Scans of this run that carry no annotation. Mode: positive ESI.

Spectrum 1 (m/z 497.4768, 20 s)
466.6591	100
240.1956	100
204.2073	64
203.9483	64
203.2585	64
202.9060	64
202.2320	64
198.1618	64
161.0335	64
160.8071	64
160.1324	64
99.1100	100
71.0819	100
57.0655	100

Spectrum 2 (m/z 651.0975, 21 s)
547.1368	100
543.9922	100
477.8361	100
405.0372	100
376.7574	100
356.9542	100
295.1487	100
281.7977	100
254.9580	100
251.9355	100
216.8519	100
136.9263	100
60.0429	100
48.0786	100

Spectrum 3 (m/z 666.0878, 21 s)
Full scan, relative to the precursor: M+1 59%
666.0874	100
325.8404	8
303.0809	8
301.9833	8
258.2509	8
247.1086	8
234.0290	8
220.9812	8
220.8120	8
217.7735	8
186.9735	8
141.1448	8
136.0639	8
102.1033	8

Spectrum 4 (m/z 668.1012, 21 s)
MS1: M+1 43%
651.0950	51
516.0655	100
511.0431	31
496.0324	31
391.0122	31
375.0031	31
251.0477	20
243.9639	20
237.2694	20
216.9158	20
190.1209	20
153.9919	20
129.0168	20
44.9472	20

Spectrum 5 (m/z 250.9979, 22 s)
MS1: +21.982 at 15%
223.9640	100
196.9550	31
59.0452	3

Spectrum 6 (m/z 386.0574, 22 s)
136.0656	100

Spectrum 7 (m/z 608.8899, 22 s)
581.8684	26
474.9706	31
473.9787	53
446.9608	21
358.8971	100
331.8881	16
240.8198	10
223.2747	10
210.9875	10
198.2002	10
191.9896	10
173.8675	10
136.0639	67
113.8893	10

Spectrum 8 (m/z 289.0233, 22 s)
248.9975	100
215.0099	100
209.0452	100
154.0089	50
153.1451	50
151.0429	50
147.0762	50
146.0419	50
138.0303	50
130.0668	50
127.1298	50
123.0466	50
119.0776	100
114.0543	50

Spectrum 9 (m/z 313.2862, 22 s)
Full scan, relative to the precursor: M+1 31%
263.0815	24
149.0274	24
137.1365	24
136.0639	100
128.0353	12
125.1261	12
123.0580	12
121.1031	12
115.0260	12
91.0574	92
85.1058	36
81.0696	24
71.0954	24
57.0717	24

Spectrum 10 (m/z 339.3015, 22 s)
223.9850	100
201.1632	100
146.1574	100
135.0592	50
128.8923	50
123.0596	50
121.9893	50
117.9931	50
116.8798	50
116.0714	50
115.0983	50
114.0529	50
89.0424	100
43.0180	100

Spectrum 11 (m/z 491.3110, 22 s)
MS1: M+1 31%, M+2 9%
474.9736	23
473.9512	23
435.2462	46
379.1812	100
323.1165	34
267.0443	23
248.7660	23
175.8150	11
169.8640	11
165.1243	11
150.1550	11
149.1012	11
145.0128	11
89.0583	23

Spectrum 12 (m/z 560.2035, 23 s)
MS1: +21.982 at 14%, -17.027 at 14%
459.1924	27
310.2077	100
223.1403	14
220.1025	27
219.1902	14
215.7458	14
210.2145	14
204.0176	14
188.7823	14
184.0697	14
179.0761	14
159.9909	14
158.8535	14
59.9384	27

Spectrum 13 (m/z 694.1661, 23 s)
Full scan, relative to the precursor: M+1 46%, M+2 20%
694.1641	100
609.8667	5
466.7977	5
313.2871	5
310.2028	5
265.7529	5
200.2016	2
185.2212	2
180.1572	2
177.0414	2
161.1360	2
159.0130	2
158.0592	2
154.8441	2

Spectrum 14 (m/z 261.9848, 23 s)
245.1584	100
243.9212	100
241.2902	100
241.0894	100
140.0952	100
104.0155	100
101.0331	50
97.0627	50
96.0368	50
88.0372	50
87.0379	50
84.0383	50
52.9615	50
42.9828	50

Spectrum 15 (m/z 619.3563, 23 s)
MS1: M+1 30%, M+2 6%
369.3610	100
250.9965	70
243.2204	12
233.2385	9
229.2082	6
215.1868	7
189.1648	5
175.1522	12
161.1342	9
149.1355	7
147.1206	18
135.1197	7
109.1038	5
81.0708	12

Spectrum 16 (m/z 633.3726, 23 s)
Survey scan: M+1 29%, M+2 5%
633.3804	7
606.3283	3
592.3292	16
369.3664	29
367.3462	7
265.0135	100
223.9850	3
161.1306	3
149.1355	3
147.1223	4
135.1197	3

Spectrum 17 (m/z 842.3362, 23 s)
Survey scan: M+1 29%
842.3317	35
592.3531	6
473.9726	100
369.3637	4
265.0203	4

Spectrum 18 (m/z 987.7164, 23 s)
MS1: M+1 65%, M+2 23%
987.7208	100
842.3276	17
718.0411	8
683.6625	8
619.3608	49
606.0204	8
522.6824	8
473.9757	13
371.4220	8
369.3583	8
359.1768	8
168.0392	8
161.1431	8
67.9830	8

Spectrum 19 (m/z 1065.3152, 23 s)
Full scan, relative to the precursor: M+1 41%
1065.3108	90
987.7340	34
930.7768	23
766.5045	23
700.5363	23
696.9476	100
676.0516	23
608.4723	23
419.0684	23
332.2646	23
323.6876	11
322.3439	11
319.3734	11
71.9822	23

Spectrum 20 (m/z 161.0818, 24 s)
155.9824	50
132.0618	100
121.1120	50
120.0472	50
117.0589	50
115.0455	43
107.9256	43
101.9051	50
92.0252	50
86.9187	50
82.0533	50
79.0504	50
78.9093	50
68.0452	50

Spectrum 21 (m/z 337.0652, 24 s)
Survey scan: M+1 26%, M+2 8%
337.0696	100
281.8881	14
255.0920	21
154.0948	14
128.8716	7
111.0827	7
110.9080	7
109.1024	7
95.9451	7
87.0551	14
79.8682	7
78.9877	14
56.0665	7
48.0556	7

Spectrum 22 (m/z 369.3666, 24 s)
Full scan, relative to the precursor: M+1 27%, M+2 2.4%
369.3637	67
215.1868	23
175.1541	23
161.1360	64
149.1372	22
147.1206	100
135.1197	47
121.1062	21
109.1038	58
107.0889	25
95.0867	52
83.0863	23
81.0721	38
69.0707	23

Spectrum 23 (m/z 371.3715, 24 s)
369.3610	100
175.1522	34
161.1342	43
148.1229	26
147.1223	44
135.1213	32
129.0583	45
111.0472	20
109.1024	40
101.0650	20
97.0994	20
95.0880	26
71.0871	20
67.0545	20

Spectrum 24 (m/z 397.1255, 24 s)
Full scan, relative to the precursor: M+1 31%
397.1274	100
371.3624	100
275.0543	100
231.0758	100
161.1360	100
135.1148	50
129.0583	50
119.0856	50
111.0398	50
101.0679	50
96.0249	50
90.0357	50
84.0177	50
51.9251	50

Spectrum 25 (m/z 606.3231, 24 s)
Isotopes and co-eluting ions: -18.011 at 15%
588.3204	57
579.3151	78
561.3065	100
363.3250	28
266.2526	14
229.0188	14
219.9545	14
172.8369	14
165.0051	14
156.2024	14
145.9553	14
136.9309	14
132.1047	14
49.0289	14

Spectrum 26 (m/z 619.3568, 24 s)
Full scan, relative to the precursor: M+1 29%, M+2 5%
369.3664	100
250.9920	80
233.2385	11
229.2039	11
175.1522	11
161.1360	11
149.1372	11
147.1172	11
123.1173	7
109.1038	7
105.0726	7
95.0880	7
81.0696	11
71.0883	7

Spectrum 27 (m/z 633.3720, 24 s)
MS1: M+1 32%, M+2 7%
633.3733	7
606.3214	42
592.3463	18
588.3137	23
579.3219	7
561.3065	11
383.3468	13
369.3691	23
265.0157	100
250.9987	30
203.1914	5
165.1677	5
147.1189	8
135.1197	5

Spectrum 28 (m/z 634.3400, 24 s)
607.3115	63
606.3214	24
593.3249	32
592.3565	24
589.3196	40
384.3435	24
366.3368	24
266.0096	32
265.0112	100
250.9942	40
203.1954	16
109.1053	16
104.9718	16
81.0708	16

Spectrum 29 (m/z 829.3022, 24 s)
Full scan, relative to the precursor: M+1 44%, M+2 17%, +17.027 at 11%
829.3019	100
811.2979	44
802.2805	74
784.2747	61
593.3420	22
265.0112	11
235.0858	11
232.9553	11
225.2256	11
223.9682	11
216.2002	11
215.1517	11
175.8578	11
78.0611	22

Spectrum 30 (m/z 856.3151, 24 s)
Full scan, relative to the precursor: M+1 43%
838.3027	11
829.3019	100
822.7020	11
811.2899	26
802.3043	11
784.2786	11
719.4691	11
488.0054	11
473.9849	27
384.3325	11
188.9137	5
182.9674	5
177.9570	5
163.0810	5

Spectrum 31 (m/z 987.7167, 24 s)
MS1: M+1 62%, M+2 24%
920.5150	28
856.3102	28
829.3099	41
619.3643	100
312.1687	14
298.1103	14
291.3357	14
266.7046	14
264.2636	14
259.9497	14
249.9755	14
208.8921	14
196.2129	14
194.2394	14

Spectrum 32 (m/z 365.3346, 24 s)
260.1269	100
157.0954	100
109.0952	100
107.0863	50
98.0510	50
95.0697	50
93.0865	50
89.0527	50
78.9055	50
71.0783	100
63.9124	50
62.9777	50
56.0088	50
43.9873	50

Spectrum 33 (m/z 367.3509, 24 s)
199.1570	75
175.1541	75
161.1360	75
159.1228	100
147.1291	75
145.1025	100
135.1262	75
109.1082	75
107.0875	100
97.1035	50
81.0721	100
71.0860	50
69.0695	75
67.0580	50

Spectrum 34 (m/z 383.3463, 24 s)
355.3516	67
337.0929	67
275.0450	67
253.2055	67
201.1751	67
175.1541	67
161.1413	67
147.1240	100
127.1163	67
123.1220	67
121.1077	100
109.1038	67
81.0683	67
69.0695	100

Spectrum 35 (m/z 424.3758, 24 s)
424.3758	100
383.3523	100
378.0464	100
237.0508	50
205.1976	50
193.1070	50
167.1477	50
141.1348	50
137.1151	50
121.1062	50
109.1097	50
89.0596	50
56.9221	50
53.0123	50

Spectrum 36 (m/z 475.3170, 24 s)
419.2496	20
363.1803	100
307.1239	37
251.0566	14
235.1268	4
231.1912	4
227.9588	4
198.8497	4
192.1123	4
172.8239	4
172.1834	4
150.9965	4
133.9900	4
117.1504	4

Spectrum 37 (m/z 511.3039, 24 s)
363.1937	34
307.1165	11
296.9782	11
264.0443	11
251.8299	23
234.9630	11
217.8690	11
186.1922	11
163.0900	11
161.1360	11
142.9403	100
128.8508	11
117.0850	11
102.9314	11

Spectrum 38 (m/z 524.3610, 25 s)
426.3932	100
361.0382	67
249.7623	67
175.2155	33
171.1431	33
168.2123	33
149.1492	33
142.9471	33
141.8754	33
123.1235	33
119.9398	33
104.1082	33
89.0556	33
60.0853	33

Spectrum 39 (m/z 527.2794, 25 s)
214.9271	17
212.2693	17
191.1357	17
190.0143	17
183.0967	17
168.1139	17
158.9137	100
148.1759	17
142.9437	34
122.9552	17
119.0825	17
110.0321	17
102.8673	17
75.0889	17

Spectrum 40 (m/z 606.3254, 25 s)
606.3318	49
588.3102	49
579.3084	59
561.2964	100
356.8978	19
305.2304	19
198.8676	10
197.1925	10
181.8437	10
168.9604	10
145.1279	10
133.0984	10
127.8255	10
61.8863	10

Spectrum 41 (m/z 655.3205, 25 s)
655.3226	14
613.6729	14
606.5706	14
561.2932	14
503.6107	14
456.5581	14
391.2290	14
272.9838	100
224.7955	7
211.9357	7
196.7684	7
155.1101	7
75.9535	7
56.9327	7

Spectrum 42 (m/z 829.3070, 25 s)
811.2899	100
802.3043	100
784.2668	100
314.2256	25
299.8234	25
286.3391	25
282.9059	25
230.9199	25
211.9316	25
201.8674	25
196.7645	25
118.8725	25
110.0070	25
70.9202	25

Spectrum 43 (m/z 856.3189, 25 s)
856.3143	65
838.2945	60
829.2938	100
811.2939	48
802.2805	24
487.9930	48
478.8806	24
473.9634	36
289.9365	12
287.8774	12
257.9867	24
243.2708	12
227.1278	12
223.2348	12

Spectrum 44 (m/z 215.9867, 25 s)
133.9987	100
133.0244	25
121.9672	25
115.0063	25
113.8518	25
109.9733	25
109.0160	25
106.0187	50
99.9400	25
78.0267	50
67.0519	25
49.9885	25
43.0501	25
42.0291	25

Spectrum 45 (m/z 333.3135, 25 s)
209.0465	50
184.8504	50
165.0467	50
151.8578	50
133.9997	50
133.0562	50
129.1158	50
128.0719	50
116.0138	50
108.0889	50
103.1212	50
98.9891	100
72.0800	50
48.0400	50

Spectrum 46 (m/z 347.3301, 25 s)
235.9766	50
211.0650	50
210.0963	50
209.1502	50
178.1614	50
173.0734	50
163.1133	100
161.0165	50
154.8354	50
152.9734	50
136.0836	50
123.1126	50
111.0886	50
54.9358	50

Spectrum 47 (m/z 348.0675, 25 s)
268.1087	67
205.9351	33
176.1412	33
174.0566	100
173.1234	33
169.0664	33
136.0295	33
127.0323	33
119.0518	33
111.1272	33
98.9849	33
78.0425	33
74.8795	33
61.0335	33

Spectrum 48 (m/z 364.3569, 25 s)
228.0373	67
224.1639	67
181.0903	100
163.0810	67
135.0789	33
133.0935	33
124.1470	33
119.0902	33
114.0138	33
89.0636	67
85.1019	33
79.0914	33
78.9864	33
48.0410	33

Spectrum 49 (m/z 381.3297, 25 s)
236.8388	100
215.1909	100
163.0792	100
155.1433	100
133.0935	100
123.8872	100
110.9968	100
107.0482	100
96.9623	100
93.0693	100
91.0534	100
90.0691	100
89.0609	100
68.0873	100

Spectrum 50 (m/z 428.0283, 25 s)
428.0285	67
348.0721	100
268.1133	67
200.0545	33
186.0618	33
178.0601	33
174.0640	33
157.0502	33
138.8567	33
134.9139	33
130.0741	33
124.1110	33
87.0459	33
82.0659	33

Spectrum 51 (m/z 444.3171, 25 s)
335.3354	100
303.0956	100
236.8085	50
215.9998	50
165.1749	50
154.9001	50
151.1105	50
136.0590	50
133.0870	50
121.1062	50
118.0709	50
97.1035	100
74.0827	50
67.9065	50

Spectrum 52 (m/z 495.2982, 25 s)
495.2940	50
413.3285	50
375.8445	25
351.1834	100
253.2122	50
244.0869	25
229.2146	25
180.0968	25
176.0368	25
171.0769	25
151.0518	25
119.0932	25
97.0689	25
65.0353	25

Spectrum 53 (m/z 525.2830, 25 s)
499.6573	100
203.1614	50
196.9893	50
181.9044	50
176.0126	50
163.9130	50
158.9279	50
153.8472	50
142.9487	100
115.9942	50
65.9395	50
60.9304	50
59.9895	50
44.0276	50

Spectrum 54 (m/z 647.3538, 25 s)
384.3160	50
379.9150	50
350.7464	50
335.1013	50
279.7802	50
271.8611	50
265.0157	100
254.9281	50
243.0319	50
225.7722	50
198.1923	50
178.2233	50
156.0426	50
133.0335	50

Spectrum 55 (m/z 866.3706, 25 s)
768.4122	100
647.4925	100
606.3387	100
279.3361	50
266.1403	50
230.8643	50
215.2260	50
201.8654	50
197.0544	50
136.0672	50
67.0603	50
61.9073	50
60.0472	50
56.9486	50

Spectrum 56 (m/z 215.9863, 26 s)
198.0788	7
169.9562	13
166.9450	7
160.1662	7
159.0850	7
154.0316	7
133.9938	100
123.9806	7
114.9626	13
110.9644	13
106.9875	7
106.0201	7
90.0301	13
70.0125	7

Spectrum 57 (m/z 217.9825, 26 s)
138.0977	100
136.0049	20
135.1083	20
134.0046	20
124.8998	20
123.0814	20
121.0675	20
118.1091	20
115.0230	20
103.9563	20
100.0785	20
90.0304	20
67.0407	20
58.0537	20

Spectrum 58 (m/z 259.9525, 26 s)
226.1102	100
180.1063	100
163.0900	100
125.0255	100
115.0742	50
112.1264	50
109.1097	50
102.9913	50
99.0506	50
84.8946	50
81.0671	50
57.0685	50
54.9399	50
41.0275	50

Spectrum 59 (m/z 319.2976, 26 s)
267.2626	100
180.9787	50
179.0121	50
172.1484	50
163.0810	50
157.0502	100
154.0844	50
129.0264	50
115.0411	50
89.0410	50
87.9991	50
85.0138	50
67.0545	50
45.0367	100

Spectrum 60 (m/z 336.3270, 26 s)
164.8734	67
95.0880	67
89.0636	100
85.1058	33
84.8674	33
82.0774	67
81.0746	33
75.0061	33
73.0665	33
71.0824	33
57.0621	33
45.0358	33
43.0576	33
42.0282	67

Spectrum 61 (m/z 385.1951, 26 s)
356.3033	67
263.0336	100
262.0385	67
160.1314	67
111.1198	33
109.1024	33
103.0584	33
95.0908	33
93.0679	33
89.0622	33
83.0517	33
81.0506	33
67.0580	33
41.0392	67

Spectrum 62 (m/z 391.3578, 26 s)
189.1397	4
167.0423	6
149.0274	100
71.0919	6
57.0706	9

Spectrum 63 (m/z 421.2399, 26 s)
369.0316	50
341.2859	100
312.2358	50
311.2804	50
306.0829	50
258.2350	43
257.2401	43
233.0926	50
164.0119	50
151.0363	50
149.9002	50
149.0274	100
146.8718	50
71.0931	50

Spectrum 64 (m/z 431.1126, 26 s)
431.1132	100
337.0800	34
261.0294	81
252.2739	11
221.9537	11
215.9812	23
204.0698	11
199.1729	11
195.1238	11
185.0625	11
171.9069	11
149.0291	11
98.9821	11
74.0101	11

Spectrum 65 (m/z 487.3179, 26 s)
474.9644	67
431.1219	67
375.2045	100
337.0619	67
319.1223	100
244.3065	33
239.8698	33
155.1118	33
136.0541	33
101.0679	33
99.8621	33
85.9897	33
84.9205	33
76.8786	33

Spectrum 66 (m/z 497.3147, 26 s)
410.7924	67
375.1772	67
353.1958	100
136.0656	33
128.0481	33
127.1210	33
115.0757	33
112.0892	33
98.8605	33
85.1071	67
71.0397	33
57.0728	33
51.0729	33
50.0536	33

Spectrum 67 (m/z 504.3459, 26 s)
487.3164	40
431.2474	100
407.3559	100
385.1760	40
375.1909	100
260.9068	40
239.1586	60
133.0838	40
99.1233	20
89.0622	60
73.0305	20
54.0188	20
46.0115	20
41.0158	20

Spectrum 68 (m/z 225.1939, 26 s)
223.2348	50
221.8512	50
202.1900	50
180.8124	50
168.0690	100
166.1162	50
101.9434	100
96.0616	50
95.0765	50
81.0305	50
77.0281	50
70.0066	50
67.0507	50
59.0463	100

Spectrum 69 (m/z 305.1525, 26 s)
254.8407	100
227.0304	50
202.0552	50
182.0864	50
175.0611	50
170.0674	50
168.9860	50
136.0475	50
123.0876	50
119.0656	50
93.9227	50
93.1154	50
73.0196	50
50.0089	50

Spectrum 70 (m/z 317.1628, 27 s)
219.7899	10
205.0326	21
186.0599	10
174.0232	10
147.0882	100
119.0978	10
109.0627	10
93.0733	10
91.0628	10
81.0746	10
69.0730	10
67.0442	10
58.9243	10
57.0717	10

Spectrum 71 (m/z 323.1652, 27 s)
223.9766	67
121.0350	67
119.0886	33
113.0585	33
109.0363	33
106.0979	33
97.0606	33
95.0880	33
93.0706	33
81.0746	100
73.0473	33
69.0695	33
57.0335	33
55.0577	67

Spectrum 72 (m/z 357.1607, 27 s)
231.0438	100
227.9991	100
211.9684	100
197.0445	100
174.0028	100
172.2019	100
115.0426	100
108.8706	100
107.0860	100
106.0227	100
100.0335	100
96.0566	100
90.9140	100
81.0708	100

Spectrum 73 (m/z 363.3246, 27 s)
283.1613	100
168.0118	50
161.1931	50
158.0327	50
136.0672	50
135.0887	50
123.0596	100
113.0450	100
100.0419	50
99.0366	50
95.0688	50
91.0185	50
85.0954	50
76.0908	50

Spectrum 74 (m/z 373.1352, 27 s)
252.0529	21
137.0855	21
123.0565	100
108.0539	10
107.0569	10
104.8711	10
98.9961	10
93.8627	10
91.0467	10
89.0516	10
86.0262	10
80.0692	10
71.1025	10
55.8972	10

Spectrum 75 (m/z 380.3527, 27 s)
195.1257	50
173.8768	50
163.0917	50
155.9320	50
137.0871	50
129.0583	50
97.0107	100
89.0636	50
85.9271	50
85.1006	50
68.9166	50
60.0461	100
48.9109	50
45.0339	100

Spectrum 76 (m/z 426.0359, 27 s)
426.0334	100
409.0141	17
406.7633	7
392.7732	7
390.0429	10
176.9535	7
173.0993	7
145.0670	7
96.0608	3
92.9703	3
71.9762	3
68.0641	3
58.0473	3
49.9125	3

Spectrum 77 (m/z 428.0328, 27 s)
426.0421	100
411.0032	75
392.0439	75
390.0568	50
348.0748	50
166.8298	25
156.0777	25
147.8801	25
146.1897	25
145.0788	25
136.0639	25
107.9911	25
103.9663	25
45.0311	25

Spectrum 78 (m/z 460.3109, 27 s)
428.0344	100
363.3357	67
282.7074	67
155.0033	33
151.0863	33
133.1032	33
118.1488	33
100.0729	33
99.1177	33
89.0609	67
85.1045	33
67.0177	33
51.9434	33
43.0383	33

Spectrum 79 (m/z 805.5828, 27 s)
788.5626	16
651.5613	100
311.2507	16
295.2539	11
293.2338	11
263.0268	5
257.0800	5
247.8780	5
226.1694	5
223.8799	5
221.1839	5
185.1160	5
184.1727	5
175.1559	5

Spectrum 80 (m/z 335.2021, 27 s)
223.9829	80
123.9029	40
107.0875	40
101.0636	60
97.1021	40
95.0867	100
81.0721	60
79.0614	40
69.0707	60
57.0685	40
56.0476	20
55.0587	40
43.0549	40
41.0401	20

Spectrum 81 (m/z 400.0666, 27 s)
358.9051	19
354.3430	19
352.0557	19
331.8906	19
306.0240	28
136.0656	100
108.9072	19
89.0596	9
85.1071	9
81.0848	9
73.0665	9
44.9962	9
44.0248	9
43.0447	9

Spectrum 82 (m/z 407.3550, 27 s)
269.3389	100
155.0961	50
154.1873	50
149.0308	50
145.1533	50
140.0799	50
131.0730	50
122.8991	50
84.1195	50
81.1063	50
70.0000	50
68.0571	50
65.8950	50
60.0483	50

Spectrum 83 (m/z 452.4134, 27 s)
407.3360	100
318.2317	100
147.0848	50
142.8715	50
140.8845	50
127.1400	50
118.8388	50
113.8818	50
109.1273	50
107.0569	50
92.9730	50
71.0871	50
60.0777	50
40.9034	50

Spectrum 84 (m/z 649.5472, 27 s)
649.5432	100
593.9926	8
169.1450	4
152.0223	4
144.0177	4
131.0891	4
105.0698	8
102.8844	4
97.1007	4
95.0867	8
87.0485	4
78.9502	4
60.9918	4
44.0108	4

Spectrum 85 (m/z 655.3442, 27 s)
655.3442	100
649.5540	16
599.2825	51
549.9573	8
543.2217	12
478.7576	8
369.1936	8
212.1731	4
202.0951	4
199.9273	4
180.8842	4
140.0051	4
136.1705	4
132.8715	4

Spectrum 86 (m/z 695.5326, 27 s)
695.5311	100
655.3514	40
599.2722	40
571.4908	54
533.4916	27
267.2212	13
259.1958	13
233.9022	13
192.1532	27
191.1610	13
189.0527	13
164.1398	13
163.9526	13
159.1282	13

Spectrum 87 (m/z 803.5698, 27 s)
786.5551	17
695.5237	7
649.5432	100
458.2864	10
339.2974	17
311.2482	25
293.2386	10
213.1712	7
197.1352	7
173.9657	7
171.1247	7
161.1324	3
149.1355	3
133.1097	7

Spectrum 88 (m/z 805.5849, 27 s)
788.5745	11
651.5613	100
649.5540	11
504.2764	5
460.2833	6
341.3144	5
339.3000	5
313.2647	6
311.2556	9
293.2362	5
121.1031	5
110.0675	3
107.0860	3
79.0714	3

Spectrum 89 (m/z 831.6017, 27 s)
805.5718	15
788.5587	22
677.5873	44
651.5685	100
581.8718	15
501.6604	15
486.3180	15
481.1653	15
460.2953	15
367.3381	15
311.2507	15
211.1549	7
209.7909	7
164.8265	15

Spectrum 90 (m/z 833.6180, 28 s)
833.6055	12
816.5864	21
798.5986	8
679.6008	100
677.5653	12
637.0286	8
458.2924	8
397.3235	12
355.0841	8
341.3144	8
225.1623	4
203.1253	4
200.8285	4
182.0940	4

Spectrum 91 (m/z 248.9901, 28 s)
244.1846	67
243.9277	100
243.7215	67
188.0644	33
173.8216	33
170.9121	67
170.1578	33
145.9366	33
89.9395	33
78.9842	33
74.9895	33
70.8770	33
63.8989	33
62.9822	67

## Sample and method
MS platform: ABI Sciex 6600 TripleTOF
Run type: pooled QC
Sample: treatment: quality control; chromatography: Reversed phase; ACQUITY UPLC BEH Amide (100 x 2.1mm,1.7um); material: Breast cancer cells
Dataset: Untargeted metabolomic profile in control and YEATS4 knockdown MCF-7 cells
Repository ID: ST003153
